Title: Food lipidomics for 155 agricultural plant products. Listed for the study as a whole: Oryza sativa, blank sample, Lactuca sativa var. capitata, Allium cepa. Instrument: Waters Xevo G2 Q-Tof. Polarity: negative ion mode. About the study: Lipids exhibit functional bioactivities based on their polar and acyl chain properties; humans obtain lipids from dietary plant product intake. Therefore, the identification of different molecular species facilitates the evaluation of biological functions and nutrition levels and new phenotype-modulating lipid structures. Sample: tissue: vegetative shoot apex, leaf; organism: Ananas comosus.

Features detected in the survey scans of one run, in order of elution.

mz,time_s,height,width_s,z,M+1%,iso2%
227.939,39,4.5e2,2,-,-,-
971.480,39,3.7e2,4,-,-,-
225.955,39,3.4e2,6,-,-,-
634.391,39,3.1e2,3,-,-,-
183.945,39,2.5e2,4,-,-,-
922.494,39,2.4e2,3,-,-,-
109.041,39,5.5e2,12,-,-,-
840.473,39,2.5e2,7,-,-,-
1096.536,39,2.4e2,5,-,-,-
703.415,40,3.3e2,5,-,-,-
275.024,40,3.0e2,3,-,-,-
322.714,40,4.0e2,6,-,-,-
236.106,40,3.1e2,2,-,-,-
174.011,40,2.6e2,3,-,-,-
921.494,41,3.7e2,7,-,-,-
841.459,41,2.5e2,2,-,-,-
796.447,41,5.7e2,4,-,-,-
182.837,41,1.9e2,4,-,-,-
1139.529,42,5.4e2,7,-,-,-
1181.542,42,3.9e2,4,-,-,-
971.491,42,3.2e2,3,-,-,-
129.021,42,2.2e2,6,-,-,-
191.019,42,7.2e2,3,-,-,-
180.838,42,5.9e2,4,-,-,-
1007.494,42,4.8e2,3,-,-,-
142.882,42,3.1e2,6,-,-,-
155.002,42,2.9e2,5,-,-,-
123.057,42,2.5e2,2,-,-,-
144.883,42,2.3e2,2,-,-,-
965.497,43,4.5e2,2,-,-,-
322.710,43,3.6e2,4,-,-,-
293.176,43,3.9e2,5,-,-,-
1415.630,43,2.0e2,3,-,-,-
1182.533,44,1.9e2,7,-,-,-
137.006,44,1.9e2,2,-,-,-
963.486,44,2.8e2,2,-,-,-
922.477,44,2.2e2,3,-,-,-
881.477,45,3.5e2,4,-,-,-
179.914,45,2.5e2,5,-,-,-
222.909,45,3.5e2,3,-,-,-
153.939,45,3.0e2,2,-,-,-
275.025,45,2.9e2,4,-,-,-
154.997,46,3.1e2,5,-,-,-
795.453,46,2.7e2,3,-,-,-
1415.644,46,2.5e2,2,-,-,-
634.401,46,5.4e2,3,-,-,-
130.042,46,2.7e2,4,-,-,-
921.478,46,4.4e2,4,-,-,-
1007.488,46,4.4e2,5,-,-,-
181.965,47,4.9e2,2,-,-,-
289.018,47,2.6e2,4,-,-,-
320.716,47,7.7e2,2,-,-,-
134.035,47,4.4e2,3,-,-,-
135.018,47,2.1e2,5,-,-,-
177.906,47,3.5e2,3,-,-,-
160.844,47,2.0e2,3,-,-,-
1008.493,48,3.5e2,3,-,-,-
807.452,48,6.2e2,1,-,-,-
143.950,48,1.9e2,6,-,-,-
322.716,49,6.0e2,7,-,-,-
144.881,49,3.0e2,5,-,-,-
259.873,49,2.5e2,6,-,-,-
109.041,49,5.5e2,4,-,-,-
324.718,49,5.2e2,3,-,-,-
107.025,49,2.1e2,1,-,-,-
133.040,49,2.1e2,4,-,-,-
881.463,50,4.1e2,2,-,-,-
119.025,50,2.8e2,3,-,-,-
1049.482,50,2.1e2,3,-,-,-
1008.480,50,2.0e2,3,-,-,-
338.066,51,3.0e2,3,-,-,-
225.960,52,3.4e2,6,-,-,-
289.015,52,2.0e2,3,-,-,-
177.912,52,4.4e2,8,-,-,-
116.024,52,3.3e2,2,-,-,-
332.959,52,2.1e2,3,-,-,-
921.478,52,6.7e2,4,-,-,-
222.913,52,2.7e2,4,-,-,-
197.805,52,2.2e2,2,-,-,-
219.845,52,2.0e2,2,-,-,-
223.902,53,3.9e2,4,-,-,-
322.716,53,4.6e2,2,-,-,-
134.022,53,3.4e2,3,-,-,-
146.941,53,1.9e2,2,-,-,-
257.884,54,8.2e2,1,-,-,-
142.043,54,2.8e2,2,-,-,-
197.809,54,2.1e2,2,-,-,-
134.019,55,4.4e2,2,-,-,-
338.059,55,3.0e2,3,-,-,-
259.875,55,2.7e2,3,-,-,-
187.941,55,2.4e2,2,-,-,-
227.939,55,2.0e2,3,-,-,-
109.041,55,6.1e2,9,-,-,-
332.950,55,5.4e2,3,-,-,-
265.149,55,3.9e2,3,-,-,-
181.973,55,3.0e2,3,-,-,-
191.020,56,7.5e2,8,-,-,-
324.716,56,5.2e2,2,-,-,-
215.939,56,3.1e2,5,-,-,-
1125.547,56,2.0e2,2,-,-,-
111.008,56,3.4e2,2,-,-,-
963.499,56,2.4e2,1,-,-,-
173.012,56,8.8e2,3,-,-,-
158.975,56,5.8e2,1,-,-,-
604.386,56,5.3e2,3,-,-,-
142.887,56,2.0e2,2,-,-,-
109.044,56,4.8e2,3,-,-,-
121.042,56,2.4e2,2,-,-,-
320.952,56,2.2e2,3,-,-,-
177.918,57,3.0e2,2,-,-,-
133.925,57,2.4e2,1,-,-,-
197.813,57,2.2e2,3,-,-,-
135.020,57,2.0e2,2,-,-,-
221.902,57,7.9e2,5,-,-,-
322.718,57,6.0e2,5,-,-,-
225.958,57,3.3e2,4,-,-,-
123.057,57,2.6e2,2,-,-,-
289.021,57,1.9e2,2,-,-,-
130.041,57,2.9e2,2,-,-,-
221.844,57,2.7e2,3,-,-,-
604.396,58,6.8e2,3,-,-,-
178.977,58,3.1e2,2,-,-,-
158.975,58,2.0e2,1,-,-,-
219.845,58,4.0e2,2,-,-,-
183.947,58,2.4e2,3,-,-,-
849.449,59,1.9e2,2,-,-,-
374.878,59,2.1e2,2,-,-,-
231.938,59,2.0e2,3,-,-,-
142.884,59,1.9e2,3,-,-,-
322.714,59,6.7e2,3,-,-,-
222.910,59,5.4e2,3,-,-,-
180.903,59,2.5e2,2,-,-,-
119.026,59,4.4e2,1,-,-,-
210.947,59,3.3e2,1,-,-,-
265.148,59,2.7e2,2,-,-,-
134.019,60,4.5e2,2,-,-,-
191.026,60,5.1e2,3,-,-,-
143.953,60,2.0e2,2,-,-,-
921.476,60,6.7e2,4,-,-,-
324.711,60,2.1e2,4,-,-,-
144.884,60,5.1e2,3,-,-,-
179.907,60,3.4e2,2,-,-,-
177.915,61,7.2e2,3,-,-,-
222.914,61,3.6e2,2,-,-,-
338.060,61,3.0e2,3,-,-,-
961.475,61,2.5e2,2,-,-,-
142.882,61,2.5e2,2,-,-,-
320.717,62,6.6e2,3,-,-,-
134.020,62,4.7e2,2,-,-,-
921.487,62,4.6e2,3,-,-,-
102.953,62,2.6e2,1,-,-,-
195.812,62,2.0e2,2,-,-,-
107.026,62,1.9e2,2,-,-,-
173.010,63,8.3e2,1,-,-,-
222.909,63,4.7e2,2,-,-,-
133.922,63,3.1e2,3,-,-,-
257.885,63,6.8e2,2,-,-,-
158.979,63,4.2e2,1,-,-,-
215.937,63,3.9e2,1,-,-,-
179.914,63,2.9e2,4,-,-,-
197.808,63,2.1e2,3,-,-,-
191.022,64,8.0e2,2,-,-,-
142.886,64,2.8e2,3,-,-,-
320.954,64,2.0e2,2,-,-,-
964.503,64,7.3e2,2,1,39,-
197.811,65,7.1e2,2,-,-,-
344.916,65,2.7e2,3,-,-,-
964.493,65,8.0e2,2,-,-,-
324.714,65,2.4e2,4,-,-,-
983.514,66,2.5e2,2,-,-,-
322.715,66,6.0e2,7,-,-,-
123.053,66,3.9e2,3,-,-,-
913.488,66,3.0e2,2,-,-,-
133.923,66,2.9e2,2,-,-,-
320.716,67,5.5e2,5,-,-,-
182.840,67,2.6e2,2,-,-,-
121.045,67,2.3e2,2,-,-,-
331.952,67,5.4e2,5,-,-,-
257.881,67,4.4e2,2,-,-,-
781.459,67,4.1e2,4,-,-,-
222.914,67,3.7e2,2,-,-,-
144.885,67,3.5e2,2,-,-,-
109.042,67,6.3e2,5,-,-,-
913.473,67,3.0e2,3,-,-,-
177.914,68,6.4e2,2,-,-,-
110.041,68,1.9e2,3,-,-,-
221.842,68,2.7e2,3,-,-,-
106.040,68,1.9e2,2,-,-,-
964.493,68,8.4e2,2,-,-,-
215.940,68,4.0e2,2,-,-,-
121.040,68,3.8e2,2,-,-,-
221.847,68,2.9e2,2,-,-,-
100.937,69,7.7e2,4,-,-,-
177.910,69,6.7e2,4,-,-,-
136.055,69,2.3e2,2,-,-,-
134.016,69,2.3e2,3,-,-,-
964.511,70,8.1e2,2,-,-,-
107.025,70,3.2e2,3,-,-,-
99.925,70,5.5e2,2,-,-,-
965.490,70,2.4e2,2,-,-,-
